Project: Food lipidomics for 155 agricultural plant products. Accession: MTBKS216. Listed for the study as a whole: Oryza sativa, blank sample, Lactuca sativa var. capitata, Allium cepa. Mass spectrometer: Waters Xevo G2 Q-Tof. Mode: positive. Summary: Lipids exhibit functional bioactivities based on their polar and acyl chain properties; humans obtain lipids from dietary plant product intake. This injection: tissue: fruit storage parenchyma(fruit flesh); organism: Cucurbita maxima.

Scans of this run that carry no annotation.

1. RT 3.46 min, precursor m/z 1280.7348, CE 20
peak	质荷比	相对强度
1	163.061	607
2	325.114	398
3	335.260	208
4	337.273	194
5	487.179	82
6	597.466	143
7	615.495	999
8	616.500	427
9	658.887	95
10	1280.721	496

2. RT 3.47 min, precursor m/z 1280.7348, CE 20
peak	质荷比	相对强度
1	163.061	383
2	325.112	259
3	326.121	112
4	335.254	138
5	337.270	215
6	338.283	72
7	597.469	105
8	615.503	999
9	616.499	143
10	1280.745	327

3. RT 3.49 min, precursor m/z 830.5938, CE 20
peak	质荷比	相对强度
1	335.260	252
2	339.289	999
3	340.301	129
4	493.387	321
5	533.418	242
6	573.415	158
7	599.504	154
8	600.507	131
9	617.511	518
10	618.518	351

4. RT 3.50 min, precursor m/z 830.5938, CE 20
peak	质荷比	相对强度
1	261.222	280
2	335.253	306
3	339.286	999
4	340.291	310
5	493.384	229
6	533.418	182
7	573.489	625
8	599.503	130
9	617.507	402
10	617.534	173

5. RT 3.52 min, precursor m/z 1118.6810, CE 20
peak	质荷比	相对强度
1	145.050	95
2	163.060	322
3	261.220	96
4	325.113	124
5	335.257	290
6	337.269	337
7	597.486	224
8	615.494	999
9	616.500	356
10	1118.684	146

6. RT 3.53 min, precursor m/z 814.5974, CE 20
peak	质荷比	相对强度
1	184.071	999
2	243.213	327
3	261.219	398
4	335.260	576
5	339.289	969
6	340.292	342
7	616.502	343
8	617.490	439
9	617.516	851
10	618.514	578

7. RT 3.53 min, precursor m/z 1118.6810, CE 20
peak	质荷比	相对强度
1	145.049	99
2	163.062	298
3	325.113	138
4	335.258	286
5	337.273	345
6	597.488	269
7	598.491	107
8	615.496	999
9	616.496	439
10	1118.676	128

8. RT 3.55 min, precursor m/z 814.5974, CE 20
peak	质荷比	相对强度
1	184.074	684
2	261.219	350
3	335.258	386
4	339.288	999
5	340.292	329
6	615.504	326
7	616.502	751
8	617.506	669
9	617.526	353
10	618.521	267

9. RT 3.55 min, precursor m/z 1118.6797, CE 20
peak	质荷比	相对强度
1	163.060	262
2	261.223	82
3	325.111	91
4	335.258	294
5	337.273	338
6	597.489	244
7	598.487	81
8	615.496	999
9	616.496	403
10	1118.674	137

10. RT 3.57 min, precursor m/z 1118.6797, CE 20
peak	质荷比	相对强度
1	163.061	307
2	261.220	65
3	325.114	132
4	335.258	294
5	337.273	329
6	597.468	98
7	597.495	120
8	598.490	85
9	615.495	999
10	616.500	426

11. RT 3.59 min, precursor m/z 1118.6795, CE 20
peak	质荷比	相对强度
1	128.035	155
2	163.062	310
3	261.253	127
4	335.258	239
5	337.274	371
6	597.474	112
7	615.498	999
8	616.494	305
9	616.514	159
10	1118.686	135

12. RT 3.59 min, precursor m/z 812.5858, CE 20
peak	质荷比	相对强度
1	259.207	64
2	277.218	346
3	278.218	62
4	339.291	216
5	351.256	91
6	352.128	67
7	615.495	999
8	616.498	394
9	617.521	84
10	633.482	98
